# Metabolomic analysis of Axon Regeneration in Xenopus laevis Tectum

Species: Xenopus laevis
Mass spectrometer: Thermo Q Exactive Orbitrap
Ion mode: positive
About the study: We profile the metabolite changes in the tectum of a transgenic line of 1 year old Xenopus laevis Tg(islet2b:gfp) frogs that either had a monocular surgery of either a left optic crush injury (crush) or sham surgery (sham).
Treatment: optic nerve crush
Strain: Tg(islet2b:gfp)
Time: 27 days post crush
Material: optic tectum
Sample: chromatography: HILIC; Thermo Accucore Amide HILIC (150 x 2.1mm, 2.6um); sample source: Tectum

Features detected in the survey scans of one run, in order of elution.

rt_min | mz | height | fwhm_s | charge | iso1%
2.73 | 308.2424 | 2.5e5 | 6 | - | -
2.73 | 444.3308 | 2.5e5 | 6 | 1 | 33
2.73 | 180.0586 | 2.5e5 | 4 | - | -
2.73 | 371.0914 | 2.5e5 | 5 | - | -
2.73 | 675.3257 | 2.5e5 | 4 | - | -
2.73 | 251.1848 | 2.4e5 | 5 | - | -
2.73 | 129.1385 | 2.4e5 | 4 | - | -
2.73 | 692.4045 | 2.4e5 | 6 | 1 | 34
2.73 | 868.5090 | 2.4e5 | 6 | 1 | 30
2.73 | 90.9770 | 2.4e5 | 4 | - | -
2.73 | 302.2836 | 2.3e5 | 5 | - | -
2.73 | 344.2113 | 2.3e5 | 6 | 1 | 28
2.73 | 372.2581 | 2.3e5 | 5 | - | -
2.73 | 228.2318 | 2.3e5 | 4 | - | -
2.73 | 172.1693 | 2.3e5 | 5 | - | -
2.73 | 613.3390 | 2.3e5 | 6 | - | -
2.73 | 160.1330 | 2.2e5 | 4 | - | -
2.73 | 543.2471 | 2.1e5 | 5 | - | -
2.73 | 449.2862 | 2.1e5 | 5 | - | -
2.73 | 604.3523 | 2.1e5 | 6 | 1 | 21
2.73 | 376.3565 | 2.0e5 | 5 | - | -
2.73 | 761.3915 | 2.0e5 | 5 | - | -
2.73 | 158.1537 | 2.0e5 | 5 | - | -
2.73 | 172.9795 | 2.0e5 | 4 | - | -
2.73 | 356.3151 | 1.9e5 | 5 | - | -
2.73 | 537.3385 | 1.9e5 | 5 | 1 | 23
2.73 | 374.2614 | 1.9e5 | 5 | - | -
2.73 | 752.5137 | 1.8e5 | 6 | 1 | 25
2.73 | 122.0964 | 1.8e5 | 5 | - | -
2.73 | 155.1176 | 1.8e5 | 5 | - | -
2.73 | 104.9925 | 1.8e5 | 4 | - | -
2.73 | 701.3909 | 1.8e5 | 5 | - | -
2.73 | 200.2369 | 1.8e5 | 5 | - | -
2.73 | 156.0418 | 1.8e5 | 5 | - | -
2.73 | 370.3671 | 1.8e5 | 4 | - | -
2.73 | 824.4829 | 1.8e5 | 6 | 1 | 53
2.73 | 657.3650 | 1.7e5 | 5 | - | -
2.73 | 71.0820 | 1.7e5 | 6 | - | -
2.73 | 146.9801 | 1.7e5 | 4 | - | -
2.73 | 254.2836 | 1.7e5 | 5 | - | -
2.73 | 195.0985 | 1.7e5 | 4 | - | -
2.73 | 150.1275 | 1.7e5 | 4 | - | -
2.73 | 255.1562 | 1.7e5 | 4 | - | -
2.73 | 330.1992 | 1.7e5 | 5 | - | -
2.73 | 140.0680 | 1.7e5 | 4 | - | -
2.73 | 288.2889 | 1.7e5 | 6 | - | -
2.73 | 174.1486 | 1.6e5 | 4 | - | -
2.73 | 303.1409 | 1.6e5 | 4 | - | -
2.73 | 286.2732 | 1.6e5 | 4 | - | -
2.73 | 133.0759 | 1.6e5 | 6 | - | -
2.73 | 268.2111 | 1.6e5 | 6 | - | -
2.73 | 805.4174 | 1.6e5 | 5 | 1 | 43
2.73 | 303.1197 | 1.6e5 | 4 | - | -
2.73 | 193.1332 | 1.6e5 | 5 | - | -
2.73 | 188.1641 | 1.6e5 | 4 | - | -
2.73 | 119.0854 | 1.6e5 | 5 | - | -
2.73 | 193.1810 | 1.6e5 | 4 | - | -
2.73 | 713.3339 | 1.5e5 | 4 | - | -
2.73 | 276.2682 | 1.5e5 | 4 | - | -
2.73 | 186.1849 | 1.5e5 | 5 | - | -
2.73 | 719.3514 | 1.5e5 | 5 | - | -
2.73 | 581.3645 | 1.5e5 | 5 | - | -
2.73 | 359.2216 | 1.5e5 | 4 | - | -
2.73 | 742.4480 | 1.5e5 | 6 | 1 | 46
2.73 | 393.2851 | 1.5e5 | 4 | - | -
2.73 | 527.2734 | 1.5e5 | 5 | - | -
2.73 | 729.4170 | 1.4e5 | 6 | - | -
2.73 | 478.2918 | 1.4e5 | 6 | 1 | 25
2.73 | 200.0539 | 1.4e5 | 5 | - | -
2.73 | 252.1436 | 1.4e5 | 5 | - | -
2.73 | 148.0965 | 1.4e5 | 5 | - | -
2.73 | 173.0782 | 1.4e5 | 5 | - | -
2.73 | 465.2606 | 1.4e5 | 4 | - | -
2.73 | 169.1696 | 1.4e5 | 5 | - | -
2.73 | 362.3042 | 1.4e5 | 6 | - | -
2.73 | 240.9665 | 1.4e5 | 4 | - | -
2.73 | 202.1798 | 1.3e5 | 4 | - | -
2.73 | 120.0808 | 1.3e5 | 5 | - | -
2.73 | 560.3263 | 1.3e5 | 6 | - | -
2.73 | 653.3336 | 1.3e5 | 6 | - | -
2.73 | 763.4907 | 1.3e5 | 6 | - | -
2.73 | 483.2474 | 1.3e5 | 5 | - | -
2.73 | 499.2212 | 1.3e5 | 7 | - | -
2.73 | 912.5354 | 1.3e5 | 6 | 1 | 38
2.73 | 200.2005 | 1.2e5 | 3 | - | -
2.73 | 222.1696 | 1.2e5 | 7 | - | -
2.73 | 414.3355 | 1.2e5 | 5 | - | -
2.73 | 226.9510 | 1.2e5 | 6 | - | -
2.73 | 155.1540 | 1.2e5 | 5 | - | -
2.73 | 165.1384 | 1.2e5 | 8 | - | -
2.73 | 416.2842 | 1.2e5 | 6 | - | -
2.73 | 786.4740 | 1.2e5 | 6 | - | -
2.73 | 242.2472 | 1.2e5 | 6 | - | -
2.73 | 390.3357 | 1.2e5 | 5 | - | -
2.73 | 387.0861 | 1.2e5 | 6 | - | -
2.73 | 210.1348 | 1.2e5 | 6 | - | -
2.73 | 801.3863 | 1.1e5 | 4 | - | -
2.73 | 400.3048 | 1.1e5 | 6 | - | -
2.73 | 571.2998 | 1.1e5 | 4 | - | -
2.73 | 117.1023 | 1.1e5 | 7 | - | -
2.73 | 296.2425 | 1.1e5 | 6 | - | -
2.73 | 745.4171 | 1.1e5 | 6 | - | -
2.73 | 796.5394 | 1.1e5 | 6 | - | -
2.73 | 336.2364 | 1.1e5 | 6 | - | -
2.73 | 421.3161 | 1.1e5 | 6 | - | -
2.73 | 625.3910 | 1.1e5 | 6 | - | -
2.73 | 354.4085 | 1.1e5 | 5 | - | -
2.73 | 310.2213 | 1.1e5 | 6 | - | -
2.73 | 91.0536 | 1.1e5 | 8 | - | -
2.73 | 114.0663 | 1.0e5 | 5 | - | -
2.73 | 280.2994 | 1.0e5 | 5 | - | -
2.73 | 763.3777 | 1.0e5 | 5 | - | -
2.73 | 472.3622 | 1.0e5 | 6 | - | -
2.73 | 328.3201 | 1.0e5 | 5 | - | -
2.73 | 138.0427 | 1.0e5 | 5 | - | -
2.73 | 340.3566 | 9.8e4 | 5 | - | -
2.73 | 741.9789 | 9.6e4 | 5 | - | -
2.73 | 702.4977 | 9.6e4 | 6 | - | -
2.73 | 516.3004 | 9.6e4 | 7 | - | -
2.73 | 384.3462 | 9.5e4 | 4 | - | -
2.73 | 516.3883 | 9.5e4 | 5 | - | -
2.73 | 236.1502 | 9.4e4 | 6 | - | -
2.73 | 334.2862 | 9.3e4 | 7 | - | -
2.73 | 669.3079 | 9.3e4 | 7 | - | -
2.73 | 250.2008 | 9.3e4 | 6 | - | -
2.73 | 134.0962 | 9.3e4 | 4 | - | -
2.73 | 504.3367 | 9.3e4 | 6 | - | -
2.73 | 336.2734 | 9.1e4 | 7 | - | -
2.73 | 340.2572 | 9.0e4 | 6 | - | -
2.73 | 658.4720 | 8.9e4 | 6 | - | -
2.73 | 482.4036 | 8.9e4 | 5 | - | -
2.73 | 405.2602 | 8.8e4 | 7 | - | -
2.73 | 789.4435 | 8.7e4 | 6 | - | -
2.73 | 849.4427 | 8.7e4 | 6 | - | -
2.73 | 439.1904 | 8.7e4 | 6 | - | -
2.73 | 565.2817 | 8.7e4 | 8 | - | -
2.73 | 773.4430 | 8.6e4 | 9 | - | -
2.73 | 669.4165 | 8.5e4 | 5 | - | -
2.73 | 115.1230 | 8.4e4 | 7 | - | -
2.73 | 230.2473 | 8.3e4 | 7 | - | -
2.73 | 495.0892 | 8.3e4 | 6 | - | -
2.73 | 599.3884 | 8.2e4 | 8 | - | -
2.73 | 589.2702 | 8.2e4 | 5 | - | -
2.73 | 659.3516 | 8.2e4 | 5 | - | -
2.73 | 468.3884 | 8.2e4 | 6 | - | -
2.73 | 614.4457 | 8.0e4 | 5 | - | -
2.73 | 283.1745 | 8.0e4 | 6 | - | -
2.73 | 548.3628 | 8.0e4 | 6 | - | -
2.73 | 209.2009 | 8.0e4 | 8 | - | -
2.73 | 324.2427 | 7.9e4 | 6 | - | -
2.73 | 428.3362 | 7.9e4 | 8 | - | -
2.73 | 438.3778 | 7.8e4 | 6 | - | -
2.73 | 386.2373 | 7.8e4 | 5 | - | -
2.73 | 512.4143 | 7.8e4 | 6 | - | -
2.73 | 556.4402 | 7.8e4 | 5 | - | -
2.73 | 697.3602 | 7.7e4 | 6 | - | -
2.73 | 330.3106 | 7.7e4 | 8 | - | -
2.73 | 460.3102 | 7.6e4 | 6 | - | -
2.73 | 159.1126 | 7.6e4 | 3 | - | -
2.73 | 609.3076 | 7.6e4 | 6 | - | -
2.73 | 785.4118 | 7.6e4 | 6 | - | -
2.73 | 425.2861 | 7.6e4 | 5 | - | -
2.73 | 830.5003 | 7.6e4 | 6 | - | -
2.73 | 124.0869 | 7.5e4 | 6 | - | -
2.73 | 741.3859 | 7.4e4 | 6 | - | -
2.73 | 845.4124 | 7.3e4 | 7 | - | -
2.73 | 405.0526 | 7.2e4 | 7 | - | -
2.73 | 474.2903 | 7.2e4 | 8 | - | -
2.73 | 214.2524 | 7.2e4 | 9 | - | -
2.73 | 746.5246 | 7.1e4 | 6 | - | -
2.73 | 434.2655 | 7.0e4 | 6 | - | -
2.73 | 460.2679 | 7.0e4 | 7 | - | -
2.73 | 347.1666 | 7.0e4 | 13 | - | -
2.77 | 69.0454 | 5.2e5 | 4 | - | -
2.77 | 81.0452 | 4.6e5 | 5 | - | -
2.77 | 102.1280 | 3.8e5 | 5 | - | -
2.77 | 123.0791 | 3.8e5 | 5 | - | -
2.77 | 81.9883 | 2.5e5 | 6 | - | -
2.77 | 828.5141 | 2.4e5 | 6 | 1 | 45
2.77 | 102.0552 | 1.6e5 | 6 | - | -
2.77 | 97.0764 | 1.4e5 | 5 | - | -
2.77 | 101.1076 | 1.3e5 | 6 | - | -
2.77 | 106.0653 | 1.3e5 | 5 | - | -
2.77 | 286.3097 | 1.2e5 | 5 | - | -
2.77 | 121.0162 | 1.0e5 | 8 | - | -
2.77 | 452.2664 | 8.8e4 | 6 | - | -
2.77 | 757.3599 | 8.0e4 | 6 | - | -
2.77 | 337.2455 | 7.7e4 | 6 | - | -
2.91 | 346.3094 | 5.0e5 | 5 | 1 | 20
2.91 | 282.3148 | 5.0e5 | 4 | 1 | 19
2.91 | 88.1125 | 4.4e5 | 4 | - | -
2.91 | 79.9902 | 3.8e5 | 3 | - | -
2.91 | 263.0882 | 3.8e5 | 5 | 1 | 22
2.91 | 272.2576 | 3.7e5 | 5 | 1 | 15
2.91 | 118.0863 | 3.6e5 | 5 | - | -
2.91 | 217.1042 | 3.1e5 | 5 | - | -
2.91 | 136.0616 | 3.0e5 | 4 | - | -
2.91 | 261.1302 | 2.8e5 | 4 | - | -
2.91 | 342.3358 | 2.7e5 | 4 | - | -
2.91 | 305.1562 | 2.7e5 | 5 | 1 | 15
2.91 | 348.3251 | 2.5e5 | 4 | 1 | 23
2.91 | 273.1665 | 2.4e5 | 4 | - | -
2.91 | 154.0720 | 2.4e5 | 4 | - | -
2.91 | 118.1227 | 2.1e5 | 5 | - | -
2.91 | 284.3389 | 1.9e5 | 6 | - | -
2.91 | 175.0013 | 1.8e5 | 5 | - | -
2.91 | 159.0274 | 1.7e5 | 4 | - | -
2.91 | 365.1563 | 1.7e5 | 4 | - | -
2.91 | 178.0719 | 1.6e5 | 4 | - | -
2.91 | 203.1750 | 1.6e5 | 5 | - | -
2.91 | 409.1823 | 1.6e5 | 4 | - | -
2.91 | 321.1301 | 1.4e5 | 5 | - | -
2.91 | 453.2084 | 1.4e5 | 5 | - | -
2.91 | 312.2887 | 1.3e5 | 5 | - | -
2.91 | 320.2939 | 1.3e5 | 4 | - | -
2.91 | 155.1442 | 1.3e5 | 5 | - | -
2.91 | 277.1133 | 1.3e5 | 5 | - | -
2.91 | 270.3147 | 1.2e5 | 4 | - | -
2.91 | 205.0790 | 1.2e5 | 5 | - | -
2.91 | 497.2344 | 1.2e5 | 5 | - | -
2.91 | 280.0960 | 1.2e5 | 5 | - | -
2.91 | 153.1383 | 1.2e5 | 5 | - | -
2.91 | 132.1018 | 1.2e5 | 5 | - | -
2.91 | 116.1070 | 1.2e5 | 5 | - | -
2.91 | 296.2939 | 1.1e5 | 4 | - | -
2.91 | 340.3202 | 1.1e5 | 4 | - | -
2.91 | 541.2606 | 1.1e5 | 5 | - | -
2.91 | 368.3514 | 1.1e5 | 4 | - | -
2.91 | 288.2888 | 1.1e5 | 4 | - | -
2.91 | 215.1249 | 1.1e5 | 4 | - | -
2.91 | 277.1042 | 9.9e4 | 5 | - | -
2.91 | 69.0453 | 9.8e4 | 4 | - | -
2.91 | 337.1454 | 9.5e4 | 5 | - | -
2.91 | 597.3383 | 9.4e4 | 4 | 1 | 31
2.91 | 119.1179 | 9.0e4 | 5 | - | -
2.91 | 91.0545 | 8.9e4 | 4 | - | -
2.91 | 195.1223 | 8.9e4 | 5 | - | -
2.91 | 144.9819 | 8.7e4 | 4 | - | -
2.91 | 585.2867 | 8.6e4 | 5 | - | -
2.91 | 629.3127 | 8.6e4 | 4 | 1 | 35
2.91 | 132.0030 | 8.5e4 | 5 | - | -
2.91 | 306.3056 | 8.5e4 | 5 | - | -
2.91 | 285.3272 | 8.5e4 | 5 | - | -
2.91 | 198.0973 | 8.2e4 | 4 | - | -
2.91 | 641.3647 | 8.1e4 | 4 | - | -
2.91 | 195.0985 | 7.8e4 | 4 | - | -
2.91 | 553.3122 | 7.7e4 | 5 | - | -
2.91 | 313.1975 | 7.7e4 | 5 | - | -
2.91 | 127.1229 | 7.5e4 | 5 | - | -
2.91 | 330.3146 | 7.3e4 | 4 | - | -
2.91 | 180.0586 | 7.0e4 | 4 | - | -
3.07 | 118.1228 | 6.2e5 | 3 | - | -
3.07 | 136.0616 | 5.5e5 | 3 | - | -
3.07 | 272.2579 | 4.8e5 | 3 | 1 | 16
3.07 | 349.1824 | 4.6e5 | 4 | - | -
3.07 | 365.1565 | 4.5e5 | 3 | - | -
3.07 | 208.1176 | 4.1e5 | 3 | - | -
3.07 | 409.1825 | 4.0e5 | 4 | - | -
3.07 | 195.1489 | 3.9e5 | 4 | - | -
3.07 | 153.1384 | 3.4e5 | 4 | - | -
3.07 | 127.1230 | 3.0e5 | 3 | - | -
3.07 | 144.9820 | 2.8e5 | 4 | - | -
3.07 | 270.3149 | 2.6e5 | 4 | - | -
3.07 | 313.1978 | 2.4e5 | 4 | - | -
3.07 | 119.1180 | 2.3e5 | 8 | - | -
3.07 | 215.1251 | 2.2e5 | 4 | - | -
3.07 | 277.1044 | 2.2e5 | 5 | - | -
3.07 | 195.1225 | 2.2e5 | 3 | - | -
3.07 | 155.1177 | 2.1e5 | 4 | - | -
3.07 | 337.1456 | 2.1e5 | 4 | - | -
3.07 | 124.0870 | 2.1e5 | 3 | - | -
3.07 | 198.0974 | 2.0e5 | 4 | - | -
3.07 | 175.0014 | 1.9e5 | 4 | - | -
3.07 | 331.2083 | 1.7e5 | 3 | - | -
3.07 | 251.1849 | 1.7e5 | 4 | - | -
3.07 | 156.0419 | 1.4e5 | 7 | - | -
3.07 | 173.0782 | 1.4e5 | 8 | - | -
3.07 | 340.3931 | 1.3e5 | 4 | - | -
3.07 | 239.1484 | 1.2e5 | 4 | - | -
3.07 | 169.1697 | 1.1e5 | 3 | - | -
3.07 | 133.0759 | 9.9e4 | 8 | - | -
3.07 | 786.0058 | 8.7e4 | 4 | - | -
3.07 | 195.0986 | 8.5e4 | 4 | - | -
3.07 | 141.1020 | 8.2e4 | 7 | - | -
3.07 | 268.2111 | 7.9e4 | 6 | - | -
3.07 | 119.0855 | 7.9e4 | 3 | - | -
3.08 | 95.0607 | 5.7e5 | 4 | - | -
3.08 | 342.3359 | 5.3e5 | 4 | - | -
3.08 | 114.0663 | 5.2e5 | 4 | - | -
3.08 | 81.0453 | 5.2e5 | 4 | - | -
3.08 | 87.1002 | 5.1e5 | 5 | - | -
3.08 | 326.3774 | 5.1e5 | 4 | - | -
3.08 | 318.2785 | 5.0e5 | 4 | - | -
3.08 | 314.3046 | 4.7e5 | 4 | - | -
3.08 | 348.3253 | 4.5e5 | 4 | 1 | 21
3.08 | 320.2886 | 4.3e5 | 4 | - | -
3.08 | 352.1816 | 4.0e5 | 4 | - | -
3.08 | 102.1280 | 3.9e5 | 4 | - | -
3.08 | 69.0454 | 3.8e5 | 4 | - | -
3.08 | 453.2086 | 3.8e5 | 4 | - | -
3.08 | 277.1135 | 3.8e5 | 4 | - | -
3.08 | 242.2837 | 3.8e5 | 4 | - | -
3.08 | 312.2890 | 3.6e5 | 4 | - | -
3.08 | 368.4243 | 3.6e5 | 4 | - | -
3.08 | 123.0791 | 3.6e5 | 4 | - | -
3.08 | 154.0721 | 3.6e5 | 4 | - | -
3.08 | 205.0791 | 3.3e5 | 4 | - | -
3.08 | 270.2786 | 3.3e5 | 4 | - | -
3.08 | 296.2941 | 3.1e5 | 4 | - | -
3.08 | 258.2786 | 3.0e5 | 4 | 1 | 11
3.08 | 497.2348 | 3.0e5 | 4 | - | -
3.08 | 320.2940 | 2.9e5 | 4 | - | -
3.08 | 366.2914 | 2.8e5 | 4 | - | -
3.08 | 103.0950 | 2.7e5 | 4 | - | -
3.08 | 312.3618 | 2.5e5 | 4 | - | -
3.08 | 159.0275 | 2.4e5 | 4 | - | -
3.08 | 236.1503 | 2.2e5 | 3 | - | -
3.08 | 91.0545 | 2.1e5 | 4 | - | -
3.08 | 97.0764 | 2.1e5 | 4 | - | -
3.08 | 585.2870 | 2.0e5 | 4 | - | -
3.08 | 286.3098 | 1.7e5 | 4 | - | -
3.08 | 240.1801 | 1.6e5 | 4 | - | -
3.08 | 114.1278 | 1.6e5 | 4 | - | -
3.08 | 101.1076 | 1.5e5 | 5 | - | -
3.08 | 158.1537 | 1.5e5 | 4 | - | -
3.08 | 106.0654 | 1.4e5 | 5 | - | -
3.08 | 316.3203 | 1.3e5 | 4 | - | -
3.08 | 132.0031 | 1.3e5 | 6 | - | -
3.08 | 372.2582 | 1.3e5 | 4 | - | -
3.08 | 121.9744 | 1.3e5 | 8 | - | -
3.08 | 102.0552 | 1.3e5 | 6 | - | -
3.08 | 371.0914 | 1.3e5 | 4 | - | -
3.08 | 129.1386 | 1.2e5 | 3 | - | -
3.08 | 148.0966 | 1.2e5 | 8 | - | -
3.08 | 285.3270 | 1.1e5 | 6 | - | -
3.08 | 140.0680 | 1.1e5 | 8 | - | -
3.08 | 222.1697 | 1.0e5 | 4 | - | -
3.08 | 478.2920 | 1.0e5 | 7 | - | -
3.08 | 252.1436 | 9.8e4 | 8 | - | -
3.08 | 369.3830 | 9.8e4 | 4 | - | -
3.08 | 82.0530 | 9.5e4 | 7 | - | -
3.08 | 229.2352 | 9.0e4 | 4 | - | -
3.08 | 250.2009 | 7.7e4 | 5 | - | -
3.08 | 200.2369 | 7.6e4 | 4 | - | -
3.12 | 758.5673 | 1.2e5 | 5 | - | -
3.15 | 203.1750 | 7.0e5 | 4 | - | -
3.15 | 316.2111 | 7.0e5 | 4 | 1 | 18
3.15 | 312.2888 | 7.0e5 | 5 | 1 | 19
3.15 | 393.2084 | 7.0e5 | 4 | 1 | 16
3.15 | 368.4241 | 6.9e5 | 4 | 1 | 27
3.15 | 652.4097 | 6.7e5 | 8 | 1 | 27
3.15 | 272.2577 | 6.6e5 | 3 | - | -
3.15 | 270.2785 | 6.6e5 | 3 | 1 | 16
3.15 | 296.2940 | 6.4e5 | 4 | - | -
3.15 | 271.2737 | 6.4e5 | 4 | 1 | 15
3.15 | 541.2607 | 6.2e5 | 4 | - | -
3.15 | 358.2267 | 6.1e5 | 5 | 1 | 28
3.15 | 242.2836 | 6.0e5 | 4 | 1 | 22
3.15 | 488.3568 | 6.0e5 | 4 | 1 | 23
3.15 | 195.1488 | 5.7e5 | 4 | - | -
3.15 | 182.1900 | 5.7e5 | 4 | - | -
3.15 | 664.4613 | 5.7e5 | 4 | 1 | 44
3.15 | 340.3202 | 5.7e5 | 4 | 1 | 21
3.15 | 132.1017 | 5.6e5 | 2 | - | -
3.15 | 205.0790 | 5.6e5 | 5 | - | -
3.15 | 324.1503 | 5.5e5 | 4 | - | -
3.15 | 497.2346 | 5.5e5 | 5 | - | -
3.15 | 372.2424 | 5.5e5 | 4 | 1 | 28
3.15 | 299.3050 | 5.4e5 | 3 | - | -
3.15 | 258.2785 | 5.3e5 | 4 | - | -
3.15 | 155.1442 | 5.2e5 | 4 | - | -
3.15 | 696.4359 | 5.2e5 | 8 | 1 | 38
3.15 | 153.1383 | 5.1e5 | 3 | - | -
3.15 | 437.2346 | 5.0e5 | 6 | 1 | 23
3.15 | 368.3514 | 5.0e5 | 8 | - | -
3.15 | 585.2868 | 5.0e5 | 3 | 1 | 21
3.15 | 127.1229 | 5.0e5 | 4 | - | -
3.15 | 116.1070 | 4.9e5 | 6 | - | -
3.15 | 597.3383 | 4.9e5 | 4 | 1 | 36
3.15 | 708.4872 | 4.7e5 | 4 | 1 | 40
3.15 | 196.2055 | 4.6e5 | 4 | 1 | 10
3.15 | 208.1175 | 4.6e5 | 3 | - | -
3.15 | 312.3616 | 4.6e5 | 3 | - | -
3.15 | 374.3407 | 4.5e5 | 5 | 1 | 40
3.15 | 114.0662 | 4.4e5 | 4 | - | -
3.15 | 366.2912 | 4.4e5 | 4 | 1 | 34
3.15 | 566.3439 | 4.3e5 | 4 | - | -
3.15 | 641.3645 | 4.3e5 | 4 | 1 | 22
3.15 | 313.1977 | 4.2e5 | 5 | - | -
3.15 | 553.3123 | 4.1e5 | 7 | - | -
3.15 | 481.2606 | 4.1e5 | 4 | - | -
3.15 | 610.3700 | 4.1e5 | 4 | 1 | 31
3.15 | 111.0918 | 4.0e5 | 4 | - | -
3.15 | 136.0616 | 4.0e5 | 3 | - | -
3.15 | 270.3147 | 3.9e5 | 4 | - | -
3.15 | 308.2423 | 3.8e5 | 4 | - | -
3.15 | 330.3146 | 3.8e5 | 4 | - | -
3.15 | 91.0545 | 3.8e5 | 5 | - | -
3.15 | 784.4881 | 3.7e5 | 8 | - | -
3.15 | 654.3960 | 3.7e5 | 4 | 1 | 34
